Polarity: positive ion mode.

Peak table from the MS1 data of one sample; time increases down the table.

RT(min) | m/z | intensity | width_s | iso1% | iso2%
3.97 | 758.208 | 7.5e1 | 3 | - | -
3.97 | 130.968 | 4.0e1 | 10 | - | -
3.97 | 492.096 | 2.8e1 | 2 | - | -
3.98 | 535.146 | 3.6e1 | 4 | - | -
3.99 | 553.162 | 6.5e1 | 4 | 41 | -
3.99 | 291.173 | 5.6e1 | 3 | - | -
3.99 | 640.277 | 4.4e1 | 4 | 69 | -
4.00 | 553.148 | 7.2e1 | 5 | - | -
4.00 | 113.964 | 5.2e1 | 8 | - | -
4.00 | 141.961 | 3.2e1 | 10 | - | -
4.00 | 158.008 | 2.1e1 | 4 | - | -
4.01 | 186.955 | 2.5e1 | 6 | - | -
4.02 | 158.963 | 7.8e1 | 7 | - | -
4.02 | 632.292 | 3.4e1 | 2 | - | -
4.02 | 128.955 | 3.3e1 | 7 | - | -
4.02 | 191.140 | 3.2e1 | 4 | - | -
4.02 | 430.220 | 1.8e1 | 4 | - | -
4.03 | 443.134 | 3.0e1 | 3 | - | -
4.03 | 610.253 | 6.3e1 | 3 | - | -
4.03 | 155.072 | 3.8e1 | 4 | - | -
4.04 | 403.259 | 3.5e1 | 3 | - | -
4.04 | 263.141 | 2.7e1 | 3 | - | -
4.06 | 659.077 | 2.2e1 | 3 | - | -
4.07 | 1694.934 | 3.9e1 | 2 | - | -
4.08 | 445.111 | 6.6e1 | 4 | - | -
4.08 | 563.878 | 2.6e1 | 3 | - | -
4.08 | 1186.241 | 2.2e1 | 3 | - | -
4.08 | 1152.291 | 3.5e1 | 4 | - | -
4.08 | 570.268 | 2.5e1 | 4 | - | -
4.08 | 1716.410 | 1.8e1 | 3 | - | -
4.09 | 591.611 | 5.6e1 | 4 | - | -
4.09 | 593.115 | 3.2e1 | 5 | - | -
4.09 | 901.158 | 1.4e1 | 8 | - | -
4.10 | 587.134 | 6.4e1 | 4 | - | -
4.10 | 664.071 | 5.3e1 | 4 | - | -
4.10 | 728.198 | 3.6e1 | 5 | - | -
4.10 | 330.548 | 2.4e1 | 2 | - | -
4.10 | 709.062 | 1.4e1 | 4 | - | -
4.11 | 787.222 | 7.8e1 | 4 | 44 | -
4.11 | 111.018 | 2.3e1 | 12 | - | -
4.11 | 310.042 | 1.8e1 | 3 | - | -
4.12 | 581.148 | 5.0e1 | 3 | - | -
4.12 | 130.965 | 3.2e1 | 5 | - | -
4.13 | 113.966 | 4.6e1 | 6 | - | -
4.13 | 767.161 | 2.4e1 | 4 | - | -
4.14 | 431.098 | 6.3e1 | 3 | - | -
4.14 | 128.952 | 3.3e1 | 6 | - | -
4.14 | 158.004 | 2.3e1 | 12 | - | -
4.14 | 159.102 | 5.3e1 | 7 | - | -
4.15 | 691.309 | 3.0e1 | 4 | - | -
4.15 | 529.121 | 1.6e1 | 5 | - | -
4.15 | 177.114 | 1.6e1 | 2 | - | -
4.17 | 1693.450 | 5.3e1 | 3 | - | -
4.17 | 1184.200 | 4.9e1 | 4 | - | -
4.17 | 303.141 | 4.6e1 | 3 | - | -
4.17 | 591.604 | 3.4e1 | 6 | - | -
4.17 | 1152.264 | 2.7e1 | 3 | - | -
4.17 | 589.117 | 2.1e1 | 4 | - | -
4.17 | 502.277 | 1.7e1 | 3 | - | -
4.18 | 1182.215 | 7.3e1 | 5 | - | -
4.18 | 1747.348 | 3.8e1 | 3 | - | -
4.18 | 593.129 | 3.8e1 | 5 | - | -
4.18 | 334.076 | 2.5e1 | 3 | - | -
4.19 | 554.135 | 3.9e1 | 4 | - | -
4.19 | 1169.216 | 3.8e1 | 2 | - | -
4.19 | 564.789 | 3.6e1 | 3 | - | -
4.19 | 1681.431 | 1.8e1 | 3 | - | -
4.21 | 186.960 | 1.5e1 | 8 | - | -
4.22 | 757.218 | 4.8e1 | 5 | - | -
4.22 | 665.070 | 3.2e1 | 6 | - | -
4.22 | 575.047 | 1.9e1 | 5 | - | -
4.22 | 111.985 | 1.7e1 | 5 | - | -
4.22 | 692.620 | 1.6e1 | 3 | - | -
4.23 | 577.152 | 7.0e1 | 3 | - | -
4.23 | 1159.312 | 5.3e1 | 3 | 56 | -
4.23 | 1213.247 | 3.3e1 | 3 | - | -
4.23 | 922.827 | 1.8e1 | 3 | - | -
4.25 | 1081.211 | 2.3e1 | 3 | - | -
4.25 | 627.336 | 1.5e1 | 5 | - | -
4.25 | 517.044 | 1.7e1 | 3 | - | -
4.26 | 237.192 | 6.4e1 | 5 | - | -
4.26 | 611.163 | 5.4e1 | 5 | - | -
4.26 | 128.953 | 2.9e1 | 4 | - | -
4.26 | 610.259 | 2.5e1 | 5 | - | -
4.27 | 235.552 | 6.1e1 | 3 | - | -
4.27 | 193.087 | 2.3e1 | 2 | - | -
4.27 | 957.255 | 1.5e1 | 4 | - | -
4.30 | 1838.381 | 5.1e1 | 4 | - | -
4.30 | 651.084 | 3.8e1 | 5 | 37 | -
4.30 | 533.155 | 2.1e1 | 5 | - | -
4.30 | 1060.500 | 7.1e1 | 3 | - | -
4.30 | 617.141 | 6.2e1 | 5 | - | -
4.30 | 1213.266 | 5.7e1 | 4 | - | -
4.31 | 599.184 | 5.4e1 | 3 | - | -
4.31 | 1245.234 | 5.1e1 | 4 | - | -
4.32 | 529.042 | 3.3e1 | 5 | - | -
4.33 | 279.169 | 5.7e1 | 4 | - | -
4.33 | 186.954 | 2.1e1 | 3 | - | -
4.33 | 662.341 | 1.5e1 | 3 | - | -
4.34 | 141.959 | 3.3e1 | 8 | - | -
4.34 | 325.036 | 2.1e1 | 2 | - | -
4.35 | 158.005 | 2.4e1 | 7 | - | -
4.35 | 158.962 | 7.7e1 | 7 | - | -
4.35 | 112.016 | 1.6e1 | 5 | - | -
4.36 | 130.967 | 3.6e1 | 9 | - | -
4.36 | 612.165 | 2.4e1 | 6 | - | -
4.36 | 332.213 | 2.3e1 | 5 | - | -
4.39 | 395.096 | 6.8e1 | 3 | - | -
4.39 | 427.029 | 4.9e1 | 3 | - | -
4.40 | 383.152 | 7.0e1 | 3 | - | -
4.41 | 555.202 | 3.6e1 | 3 | - | -
4.41 | 600.276 | 2.4e1 | 5 | - | -
4.41 | 360.210 | 1.9e1 | 4 | - | -
4.41 | 559.047 | 2.7e1 | 4 | - | -
4.41 | 371.152 | 2.4e1 | 2 | - | -
4.43 | 647.158 | 5.1e1 | 4 | - | -
4.43 | 373.248 | 4.7e1 | 4 | - | -
4.43 | 623.124 | 4.3e1 | 5 | - | -
4.43 | 663.126 | 4.3e1 | 4 | - | -
4.43 | 1929.434 | 2.5e1 | 2 | - | -
4.44 | 681.107 | 3.2e1 | 6 | - | -
4.44 | 302.209 | 1.7e1 | 4 | - | -
4.45 | 219.103 | 2.0e1 | 3 | - | -
4.46 | 1212.212 | 6.0e1 | 3 | - | -
4.46 | 1215.247 | 2.3e1 | 4 | - | -
4.46 | 635.063 | 5.4e1 | 4 | - | -
4.46 | 804.426 | 5.3e1 | 4 | 106 | -
4.46 | 573.095 | 3.3e1 | 3 | 46 | -
4.46 | 562.092 | 3.1e1 | 3 | - | -
4.47 | 468.239 | 5.1e1 | 4 | - | -
4.47 | 588.053 | 3.1e1 | 3 | - | -
4.48 | 737.404 | 7.2e1 | 4 | - | -
4.48 | 1105.113 | 3.0e1 | 3 | 67 | -
4.48 | 636.079 | 1.7e1 | 4 | - | -
4.49 | 611.158 | 5.7e1 | 5 | - | -
4.52 | 186.959 | 2.5e1 | 4 | - | -
4.52 | 374.227 | 5.7e1 | 4 | - | -
4.52 | 111.983 | 1.5e1 | 3 | - | -
4.53 | 231.090 | 5.7e1 | 3 | - | -
4.54 | 336.195 | 7.1e1 | 3 | - | -
4.55 | 201.129 | 2.6e1 | 3 | - | -
4.55 | 667.111 | 2.2e1 | 5 | - | -
4.57 | 701.106 | 2.0e1 | 6 | - | -
4.58 | 158.004 | 3.0e1 | 16 | - | -
4.58 | 612.153 | 1.6e1 | 5 | - | -
4.59 | 350.209 | 7.7e1 | 3 | - | -
4.59 | 611.175 | 7.4e1 | 3 | - | -
4.59 | 757.189 | 2.5e1 | 4 | - | -
4.59 | 787.216 | 2.3e1 | 5 | - | -
4.61 | 580.169 | 5.2e1 | 5 | - | -
4.61 | 316.223 | 4.1e1 | 3 | - | -
4.62 | 581.153 | 7.4e1 | 5 | - | -
4.62 | 141.961 | 4.0e1 | 26 | - | -
4.62 | 111.022 | 3.7e1 | 6 | - | -
4.63 | 163.133 | 6.0e1 | 3 | - | -
4.63 | 627.160 | 1.6e1 | 4 | - | -
4.63 | 356.225 | 4.7e1 | 3 | - | -
4.63 | 481.223 | 3.5e1 | 2 | - | -
4.63 | 107.070 | 2.5e1 | 4 | - | -
4.64 | 611.151 | 4.5e1 | 4 | - | -
4.64 | 708.126 | 1.4e1 | 4 | - | -
4.65 | 233.081 | 2.8e1 | 4 | - | -
4.65 | 425.094 | 2.0e1 | 3 | - | -
4.66 | 763.104 | 6.6e1 | 5 | 72 | -
4.66 | 520.190 | 4.7e1 | 3 | - | -
4.66 | 137.064 | 4.1e1 | 3 | - | -
4.66 | 722.080 | 2.7e1 | 3 | - | -
4.67 | 538.230 | 6.8e1 | 3 | - | -
4.67 | 757.188 | 5.9e1 | 3 | - | -
4.67 | 685.163 | 3.8e1 | 4 | - | -
4.67 | 653.136 | 2.2e1 | 5 | - | -
4.68 | 505.188 | 4.1e1 | 4 | - | -
4.68 | 331.083 | 4.1e1 | 4 | - | -
4.68 | 543.187 | 3.0e1 | 3 | - | -
4.69 | 219.105 | 3.3e1 | 3 | - | -
4.69 | 787.196 | 3.1e1 | 5 | - | -
4.70 | 327.089 | 6.5e1 | 4 | - | -
4.71 | 546.049 | 6.8e1 | 3 | - | -
4.71 | 411.108 | 6.5e1 | 2 | - | -
4.71 | 351.086 | 5.9e1 | 3 | - | -
4.71 | 251.026 | 1.6e1 | 3 | - | -
4.72 | 949.161 | 3.8e1 | 3 | - | -
4.74 | 735.893 | 2.9e1 | 5 | - | -
4.74 | 186.960 | 2.5e1 | 4 | - | -
4.74 | 832.240 | 3.6e1 | 2 | - | -
4.74 | 115.965 | 1.5e1 | 9 | - | -
4.75 | 419.094 | 6.5e1 | 2 | - | -
4.75 | 699.064 | 4.1e1 | 4 | - | -
4.75 | 699.394 | 2.4e1 | 4 | - | -
4.76 | 130.968 | 5.2e1 | 30 | - | -
4.76 | 656.194 | 3.4e1 | 3 | - | -
4.76 | 698.719 | 3.2e1 | 4 | - | -
4.79 | 128.952 | 4.0e1 | 18 | - | -
4.79 | 465.252 | 1.7e1 | 5 | - | -
4.80 | 503.184 | 6.4e1 | 2 | - | -
4.80 | 169.979 | 1.4e1 | 6 | - | -
4.81 | 111.981 | 1.8e1 | 5 | - | -
4.82 | 111.019 | 3.6e1 | 19 | - | -
4.83 | 707.214 | 7.6e1 | 2 | 39 | -
4.84 | 207.064 | 5.2e1 | 2 | - | -
4.84 | 110.019 | 1.4e1 | 4 | - | -
4.85 | 112.013 | 1.7e1 | 5 | - | -
4.85 | 209.151 | 4.4e1 | 4 | - | -
4.86 | 499.122 | 7.1e1 | 4 | - | -
4.86 | 805.244 | 4.5e1 | 2 | - | -
4.86 | 515.095 | 4.3e1 | 3 | - | -
4.86 | 852.255 | 1.9e1 | 3 | - | -
4.87 | 177.056 | 7.7e1 | 4 | - | -
4.87 | 851.265 | 3.2e1 | 4 | - | -
4.87 | 530.043 | 2.5e1 | 3 | - | -
4.89 | 1264.344 | 3.2e1 | 3 | - | -
4.90 | 825.130 | 6.3e1 | 3 | 44 | -
4.91 | 625.174 | 4.7e1 | 3 | - | -
4.92 | 365.218 | 4.6e1 | 3 | - | -
4.92 | 111.021 | 3.2e1 | 5 | - | -
4.92 | 946.289 | 3.0e1 | 3 | - | -
4.92 | 362.237 | 2.9e1 | 2 | - | -
4.92 | 112.959 | 1.7e1 | 5 | - | -
4.93 | 408.218 | 6.3e1 | 4 | - | -
4.95 | 549.162 | 4.6e1 | 4 | - | -
4.95 | 111.984 | 1.7e1 | 8 | - | -
4.96 | 712.236 | 6.4e1 | 3 | 27 | -
4.96 | 225.078 | 2.5e1 | 3 | - | -
4.96 | 717.204 | 4.6e1 | 3 | 40 | -
4.96 | 128.950 | 3.6e1 | 5 | - | -
4.97 | 731.179 | 4.9e1 | 2 | - | -
5.01 | 700.183 | 7.7e1 | 4 | 40 | -
5.01 | 336.190 | 2.2e1 | 3 | - | -
5.01 | 518.140 | 3.3e1 | 3 | - | -
5.01 | 598.168 | 2.6e1 | 2 | - | -
5.02 | 110.019 | 1.7e1 | 18 | - | -
5.04 | 755.164 | 7.0e1 | 3 | - | -
5.04 | 189.094 | 5.3e1 | 4 | - | -
5.04 | 851.270 | 2.5e1 | 4 | - | -
5.05 | 158.004 | 2.6e1 | 22 | - | -
5.06 | 364.224 | 5.0e1 | 3 | - | -
5.06 | 186.957 | 2.9e1 | 22 | - | -
5.06 | 408.214 | 1.8e1 | 3 | - | -
5.07 | 331.083 | 7.0e1 | 3 | - | -
5.07 | 493.127 | 5.0e1 | 4 | - | -
5.07 | 701.162 | 4.9e1 | 4 | - | -
5.10 | 599.158 | 1.9e1 | 4 | - | -
5.10 | 689.194 | 1.7e1 | 5 | - | -
5.11 | 1101.330 | 1.6e1 | 2 | - | -
5.14 | 130.965 | 4.4e1 | 4 | - | -
5.14 | 331.082 | 3.8e1 | 3 | - | -
5.14 | 177.054 | 2.7e1 | 5 | - | -
5.14 | 786.214 | 2.2e1 | 4 | - | -
5.14 | 515.153 | 1.8e1 | 8 | - | -
5.15 | 726.163 | 5.0e1 | 4 | - | -
5.15 | 191.142 | 4.4e1 | 4 | - | -
5.16 | 803.198 | 5.0e1 | 4 | - | -
5.16 | 393.197 | 3.7e1 | 3 | - | -
5.16 | 133.103 | 2.4e1 | 3 | - | -
5.18 | 128.953 | 5.3e1 | 28 | - | -
5.18 | 655.182 | 7.5e1 | 2 | - | -
5.18 | 588.318 | 4.4e1 | 4 | - | -
5.19 | 336.183 | 3.1e1 | 4 | - | -
5.19 | 907.246 | 2.7e1 | 2 | - | -
5.20 | 141.958 | 4.1e1 | 13 | - | -
5.20 | 115.967 | 1.7e1 | 5 | - | -
5.21 | 111.019 | 4.9e1 | 30 | - | -
5.21 | 937.247 | 4.1e1 | 5 | - | -
5.21 | 111.986 | 1.8e1 | 6 | - | -
5.21 | 112.017 | 1.6e1 | 6 | - | -
5.21 | 130.003 | 1.4e1 | 4 | - | -
5.22 | 433.122 | 5.2e1 | 4 | - | -
5.22 | 433.253 | 4.4e1 | 3 | - | -
5.22 | 358.143 | 2.0e1 | 4 | - | -
5.23 | 433.111 | 5.6e1 | 4 | - | -
5.23 | 509.134 | 3.2e1 | 4 | - | -
5.23 | 158.005 | 2.7e1 | 9 | - | -
5.24 | 449.107 | 3.5e1 | 4 | - | -
5.25 | 130.968 | 5.3e1 | 19 | - | -
5.26 | 128.956 | 4.2e1 | 8 | - | -
5.27 | 891.162 | 1.7e1 | 4 | - | -
5.28 | 130.970 | 4.7e1 | 5 | - | -
5.28 | 861.186 | 3.5e1 | 3 | - | -
5.28 | 695.215 | 1.9e1 | 5 | - | -
5.29 | 115.969 | 1.4e1 | 7 | - | -
5.29 | 163.043 | 2.9e1 | 4 | - | -
5.30 | 588.084 | 7.0e1 | 3 | 40 | -
5.30 | 1530.286 | 6.5e1 | 3 | 105 | -
5.30 | 525.123 | 5.6e1 | 4 | - | -
5.30 | 332.092 | 2.8e1 | 3 | - | -
5.30 | 634.075 | 1.5e1 | 3 | - | -
5.31 | 522.241 | 3.1e1 | 4 | - | -
5.31 | 495.816 | 2.2e1 | 4 | - | -
5.32 | 592.056 | 5.8e1 | 3 | - | -
5.34 | 102.013 | 1.7e1 | 9 | - | -
5.36 | 133.101 | 7.6e1 | 3 | - | -
5.36 | 416.265 | 5.3e1 | 3 | - | -
5.36 | 787.211 | 4.2e1 | 4 | - | -
5.36 | 137.096 | 2.8e1 | 4 | - | -
5.36 | 771.217 | 2.6e1 | 5 | - | -
5.36 | 565.145 | 1.6e1 | 3 | - | -
5.37 | 195.140 | 6.8e1 | 3 | - | -
5.37 | 667.151 | 3.9e1 | 4 | - | -
5.37 | 149.131 | 2.3e1 | 3 | - | -
5.37 | 816.194 | 1.7e1 | 4 | - | -
5.38 | 141.962 | 3.8e1 | 11 | - | -
5.38 | 177.056 | 3.2e1 | 4 | - | -
5.38 | 937.259 | 1.6e1 | 3 | - | -
5.39 | 695.214 | 2.0e1 | 5 | - | -
5.39 | 115.962 | 1.9e1 | 8 | - | -
5.39 | 837.796 | 1.6e1 | 2 | - | -
5.39 | 772.216 | 1.6e1 | 4 | - | -
5.40 | 815.197 | 3.6e1 | 4 | - | -
5.40 | 835.263 | 5.0e1 | 3 | - | -
5.40 | 815.208 | 3.6e1 | 5 | - | -
5.40 | 158.002 | 3.0e1 | 5 | - | -
5.41 | 186.958 | 3.7e1 | 10 | - | -
5.41 | 677.210 | 3.2e1 | 6 | - | -
5.41 | 758.200 | 1.8e1 | 4 | - | -
5.42 | 625.167 | 1.4e1 | 4 | - | -
5.45 | 111.981 | 2.0e1 | 7 | - | -
5.46 | 149.024 | 3.0e1 | 3 | - | -
5.47 | 112.019 | 2.0e1 | 5 | - | -
5.48 | 686.155 | 1.5e1 | 3 | - | -
5.50 | 695.222 | 3.0e1 | 6 | - | -
5.50 | 509.141 | 5.4e1 | 3 | - | -
5.50 | 186.957 | 2.9e1 | 6 | - | -
5.50 | 378.024 | 2.4e1 | 3 | - | -
5.51 | 463.111 | 1.9e1 | 3 | - | -
5.51 | 154.995 | 1.5e1 | 2 | - | -
5.52 | 158.006 | 2.5e1 | 7 | - | -
5.54 | 771.206 | 6.8e1 | 6 | - | -
5.54 | 791.139 | 4.4e1 | 5 | - | -
5.54 | 479.119 | 3.1e1 | 4 | - | -
5.55 | 736.215 | 7.9e1 | 3 | 60 | -
5.55 | 764.683 | 6.5e1 | 3 | - | -
5.55 | 685.164 | 2.5e1 | 3 | - | -
5.55 | 838.139 | 1.8e1 | 4 | - | -
5.56 | 775.176 | 6.3e1 | 2 | - | -
5.56 | 790.131 | 3.6e1 | 5 | - | -
5.56 | 816.259 | 1.7e1 | 4 | - | -
5.57 | 716.184 | 5.3e1 | 4 | - | -
5.57 | 836.255 | 2.8e1 | 3 | - | -
5.58 | 128.950 | 4.6e1 | 7 | - | -
5.61 | 112.016 | 2.2e1 | 9 | - | -
5.64 | 491.113 | 3.5e1 | 3 | - | -
5.66 | 130.967 | 6.0e1 | 51 | - | -
5.67 | 599.301 | 3.1e1 | 3 | - | -
5.68 | 771.230 | 3.6e1 | 3 | - | -
5.68 | 595.161 | 1.4e1 | 5 | - | -
5.69 | 158.005 | 2.2e1 | 7 | - | -
5.72 | 112.015 | 2.0e1 | 6 | - | -
5.72 | 671.210 | 3.8e1 | 3 | - | -
5.72 | 115.965 | 1.8e1 | 7 | - | -
5.73 | 493.136 | 6.8e1 | 6 | - | -
5.73 | 141.960 | 5.1e1 | 12 | - | -
5.73 | 711.205 | 3.5e1 | 6 | - | -
5.74 | 695.203 | 2.2e1 | 3 | - | -
5.75 | 611.140 | 2.6e1 | 3 | - | -
5.78 | 128.953 | 5.9e1 | 13 | - | -
5.78 | 158.000 | 2.5e1 | 7 | - | -
5.78 | 725.219 | 1.9e1 | 6 | - | -
5.78 | 111.981 | 1.9e1 | 4 | - | -
5.78 | 102.013 | 1.7e1 | 5 | - | -
5.78 | 831.238 | 1.5e1 | 6 | - | -
5.79 | 1318.328 | 2.3e1 | 6 | - | -
5.79 | 845.212 | 2.2e1 | 3 | - | -
5.79 | 1053.548 | 1.5e1 | 3 | - | -
5.81 | 331.089 | 3.1e1 | 5 | - | -
5.82 | 741.199 | 4.5e1 | 4 | - | -
5.82 | 110.018 | 1.9e1 | 9 | - | -
5.82 | 1431.126 | 1.7e1 | 6 | - | -
5.83 | 1434.332 | 1.8e1 | 2 | - | -
5.84 | 980.215 | 1.7e1 | 4 | - | -
5.87 | 141.963 | 5.5e1 | 5 | - | -
5.88 | 707.208 | 1.6e1 | 3 | - | -
5.88 | 801.227 | 1.4e1 | 5 | - | -
5.90 | 472.275 | 7.1e1 | 3 | - | -
5.90 | 171.148 | 3.0e1 | 3 | - | -
5.92 | 121.028 | 5.5e1 | 4 | - | -
5.94 | 233.986 | 3.6e1 | 3 | - | -
5.94 | 1136.806 | 2.8e1 | 3 | - | -
5.95 | 690.221 | 2.2e1 | 3 | - | -
5.95 | 110.019 | 1.5e1 | 12 | - | -
5.96 | 689.204 | 4.6e1 | 5 | - | -
5.96 | 718.191 | 3.6e1 | 3 | - | -
5.96 | 925.292 | 2.0e1 | 5 | - | -
5.96 | 983.233 | 1.9e1 | 7 | - | -
5.97 | 1544.366 | 2.3e1 | 4 | - | -
5.99 | 801.198 | 1.5e1 | 4 | - | -
6.00 | 697.175 | 3.6e1 | 3 | - | -
6.00 | 177.053 | 1.5e1 | 6 | - | -
6.01 | 212.138 | 5.2e1 | 3 | - | -
6.03 | 186.962 | 3.6e1 | 5 | - | -
6.05 | 1123.079 | 3.5e1 | 3 | - | -
6.05 | 301.254 | 7.3e1 | 3 | - | -
6.05 | 639.335 | 5.5e1 | 4 | - | -
6.05 | 719.204 | 2.9e1 | 4 | - | -
6.06 | 891.307 | 5.3e1 | 3 | - | -
6.06 | 613.320 | 4.5e1 | 2 | - | -
6.06 | 271.192 | 3.6e1 | 3 | - | -
6.07 | 112.015 | 2.5e1 | 9 | - | -
6.08 | 599.118 | 4.3e1 | 3 | - | -
6.08 | 829.109 | 2.9e1 | 4 | - | -
6.10 | 331.085 | 3.2e1 | 3 | - | -
